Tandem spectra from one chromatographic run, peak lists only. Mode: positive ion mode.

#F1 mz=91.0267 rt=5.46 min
M/Z,Relative [%]
81.5241,49.4
88.0241,100.0
88.1845,17.9
88.2928,19.0
88.5227,33.3

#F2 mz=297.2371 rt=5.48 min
M/Z,Relative [%]
83.0840,54.1
135.1064,100.0
137.0636,56.8
153.0360,87.8
173.9991,32.4
198.0520,81.1
215.2748,32.4
234.2305,75.7
237.1083,67.6
239.0929,70.3
239.1574,39.2
244.9625,63.5
246.0558,95.9
247.0484,52.7
250.9421,94.6
256.2531,58.1
257.0588,20.3
258.2617,52.7
261.0935,74.4
265.0982,75.7
265.1273,20.3
269.1203,91.9
275.2638,51.3
281.2650,66.2
295.2161,86.5
297.2364,93.3

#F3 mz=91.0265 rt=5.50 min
M/Z,Relative [%]
79.0165,61.0
88.0222,100.0
88.3527,8.7
88.5209,28.9
89.0397,28.9
89.5262,19.2

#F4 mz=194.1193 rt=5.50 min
M/Z,Relative [%]
89.0585,44.9
130.9977,54.1
131.0478,66.3
133.9653,62.3
135.0475,72.5
135.9258,49.0
136.0487,62.3
136.0698,73.5
136.9335,44.9
140.9969,46.9
151.9708,55.1
152.9502,50.0
163.0944,41.8
167.0727,55.1
169.9950,33.7
172.0826,65.3
177.1206,44.9
179.9520,30.6
194.1161,100.0

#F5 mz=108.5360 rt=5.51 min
M/Z,Relative [%]
92.9515,77.1
95.0523,75.7
96.0101,97.1
97.0255,100.0
98.0170,64.3

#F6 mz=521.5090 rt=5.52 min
M/Z,Relative [%]
141.0583,37.2
167.1072,52.0
170.1221,38.8
177.0545,35.7
184.1011,31.8
227.0730,34.1
232.1092,45.0
255.1537,38.8
298.9548,34.1
321.3535,34.1
321.9240,38.0
361.9863,35.7
413.9030,38.8
415.0280,37.2
415.8465,36.4
437.1392,36.4
462.0648,32.6
479.9727,41.9
483.0436,33.3
484.2721,55.0
491.7727,34.1
498.4776,98.4
498.5053,58.9
498.9934,45.0
507.5035,100.0
516.5162,45.7
517.7548,50.4
519.8014,45.0

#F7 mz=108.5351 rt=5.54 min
M/Z,Relative [%]
78.0003,81.7
87.0038,75.6
95.0134,85.4
97.0295,73.2
97.9894,57.3
98.0248,25.6
106.0329,100.0

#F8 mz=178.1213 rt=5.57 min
M/Z,Relative [%]
98.9883,55.9
106.0431,51.7
119.0464,84.8
119.9535,28.8
123.0429,28.0
133.0670,51.7
158.9774,44.1
159.0075,43.2
163.0765,61.0
165.0651,55.9
175.1233,68.7
178.1192,100.0

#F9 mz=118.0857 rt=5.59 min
M/Z,Relative [%]
118.0538,26.9
118.0850,100.0

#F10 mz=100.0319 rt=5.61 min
M/Z,Relative [%]
79.0202,62.9
88.0261,62.1
89.6599,37.1
90.5236,100.0
90.5487,31.0
97.0271,54.3
97.5296,10.3

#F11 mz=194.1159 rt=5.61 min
M/Z,Relative [%]
88.0186,39.6
89.0079,46.3
116.0068,42.1
121.0995,32.9
134.0138,52.4
135.0387,26.8
137.0803,20.7
151.9465,29.3
157.0263,39.6
167.0657,29.9
169.9888,34.8
174.9948,29.9
180.9349,38.4
180.9723,14.6
186.9795,31.7
194.1191,100.0

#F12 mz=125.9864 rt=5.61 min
M/Z,Relative [%]
84.9591,60.6
111.9976,78.8
115.0281,100.0

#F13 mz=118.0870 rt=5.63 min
M/Z,Relative [%]
84.9847,7.2
100.0784,10.0
118.0866,100.0

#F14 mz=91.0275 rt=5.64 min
M/Z,Relative [%]
75.4685,22.8
79.0148,53.6
81.5331,66.9
88.0245,100.0

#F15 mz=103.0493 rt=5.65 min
M/Z,Relative [%]
79.0166,55.6
84.9603,33.8
88.0221,100.0
88.1081,32.3
89.0247,44.4
90.9728,9.0
97.0315,27.1
100.0306,48.9

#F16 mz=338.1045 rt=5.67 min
M/Z,Relative [%]
142.0847,50.7
184.0038,68.1
184.9326,8.7
194.8675,75.4
213.1162,63.7
218.0576,23.2
221.1537,42.0
222.0533,63.7
222.1896,43.5
229.0391,89.8
235.0224,44.9
238.9117,50.7
247.0861,24.6
247.1111,55.1
251.1114,57.9
254.0591,53.6
255.0518,42.0
265.1308,65.2
274.9302,69.6
277.1133,72.4
277.1696,63.7
294.9773,62.3
308.8899,73.9
313.1953,69.6
317.0699,69.6
330.9382,100.0
331.2131,81.2

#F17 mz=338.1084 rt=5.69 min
M/Z,Relative [%]
92.0967,43.5
169.1173,50.6
179.0702,97.7
223.0497,35.3
261.0872,30.6
270.8680,34.1
273.0940,69.4
281.2418,69.4
285.0551,47.1
286.2007,33.0
286.8670,55.3
293.1414,100.0
296.9504,37.7
297.0498,47.1
317.1972,62.3
319.2895,31.8
334.9244,28.2

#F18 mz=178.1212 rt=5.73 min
M/Z,Relative [%]
92.0700,22.4
110.9690,36.2
119.9492,30.3
128.9535,29.6
135.1297,15.1
138.0664,3.9
157.0460,11.8
159.0729,31.6
162.0021,32.9
178.1188,100.0

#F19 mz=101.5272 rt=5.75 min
M/Z,Relative [%]
79.0176,100.0
84.9625,16.7
88.0015,19.2
88.0222,57.6
88.9008,5.7
91.0249,22.9
97.0302,31.9
98.9004,7.7

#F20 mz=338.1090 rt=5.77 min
M/Z,Relative [%]
109.1046,56.6
200.0292,83.1
203.0318,71.0
206.9252,49.4
214.0107,59.0
226.0432,75.9
233.9263,72.3
245.8843,39.8
262.0676,63.9
263.2274,49.4
272.9985,45.8
278.9493,54.2
279.0888,62.6
279.1120,51.8
280.1758,45.8
293.0953,67.5
295.1818,44.6
299.1879,51.8
299.9035,44.6
303.1171,65.0
310.9508,49.4
311.8945,43.4
317.1972,69.9
320.9644,37.3
323.2192,33.7
331.2128,100.0
334.9351,61.4
338.1049,98.8

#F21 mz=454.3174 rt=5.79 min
M/Z,Relative [%]
85.0615,34.5
138.0942,46.6
202.9072,47.4
266.1673,33.6
288.9412,48.3
291.6915,47.4
295.1989,51.7
304.9993,41.4
309.0782,37.1
310.3762,33.6
312.9029,37.1
316.8076,33.6
335.1497,38.8
343.9445,44.0
353.1445,41.4
354.2437,33.6
371.0151,44.0
375.2169,38.8
395.2228,56.1
401.0137,56.9
413.1380,43.1
413.2632,43.1
416.0604,37.9
430.1959,37.9
435.2906,36.2
437.3211,35.4
442.2193,44.0
454.3158,100.0

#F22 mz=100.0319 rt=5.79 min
M/Z,Relative [%]
79.9967,21.4
88.0240,100.0
89.0247,25.7
97.0079,25.2
97.0276,38.4
98.0130,23.8

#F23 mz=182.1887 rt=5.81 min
M/Z,Relative [%]
85.1032,100.0
86.1062,52.7
97.0647,19.4
97.9736,28.7
103.0573,36.4
113.9603,38.0
113.9858,9.3
139.1007,16.3
140.0847,24.8
141.1702,53.5
141.9520,43.4
148.0461,41.1
156.1349,68.2
159.9666,30.2
160.0571,62.0
182.1917,66.7

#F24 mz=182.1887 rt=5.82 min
M/Z,Relative [%]
85.1016,100.0
97.9974,33.0
99.1124,23.9
104.0872,22.2
105.0345,32.4
107.0796,17.6
131.9735,30.7
137.0756,29.0
141.9581,47.7
142.1631,26.1
142.9689,39.2
156.1370,39.2
157.1359,34.1
157.9768,30.1
159.9638,28.4
177.9763,31.8

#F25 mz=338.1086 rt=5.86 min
M/Z,Relative [%]
82.0240,33.1
140.9923,28.7
193.0986,30.1
194.9816,11.0
216.9674,36.8
232.9277,45.6
237.9299,31.6
239.8933,52.2
244.9880,44.9
251.0898,30.9
255.9356,47.1
256.1773,30.9
273.0157,44.9
280.9824,31.6
281.0190,27.2
282.1198,17.6
286.0298,22.1
297.9179,35.3
299.1922,36.8
301.0829,45.6
301.1726,14.7
311.1585,25.0
311.1901,30.9
312.9952,27.9
318.8143,19.1
331.1956,19.1
336.1631,28.7
338.1090,100.0

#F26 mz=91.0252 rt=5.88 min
M/Z,Relative [%]
88.0214,100.0
88.1977,7.6
89.3232,3.5

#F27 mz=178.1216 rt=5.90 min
M/Z,Relative [%]
91.0582,55.5
119.0436,52.7
133.0237,38.2
134.0160,57.3
141.0583,58.2
143.9939,43.6
155.9296,52.7
156.0040,17.3
161.0598,27.3
162.0123,11.8
173.9785,32.7
176.0192,100.0
178.1204,99.1

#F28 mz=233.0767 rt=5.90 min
M/Z,Relative [%]
111.9828,62.9
170.0599,38.8
173.0751,32.8
175.1447,43.1
201.0233,45.7
233.0766,100.0

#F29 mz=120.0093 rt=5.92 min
M/Z,Relative [%]
78.9865,75.7
97.0295,60.0
102.9685,84.3
106.0308,95.7
120.0096,100.0

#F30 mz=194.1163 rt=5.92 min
M/Z,Relative [%]
83.0206,50.5
125.0666,44.8
127.0329,21.5
135.0429,100.0
141.0038,58.0
153.9696,23.4
155.9666,41.1
163.0715,79.4
169.9975,31.8
183.0343,36.4
190.0059,54.2

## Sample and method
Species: Homo sapiens
Acquired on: maXis
Sample: extract: ethanol-water (1:1); material: skin swab, pinky finger; method: C18 reverse phase, ESI positive, maXis Impact HD
Data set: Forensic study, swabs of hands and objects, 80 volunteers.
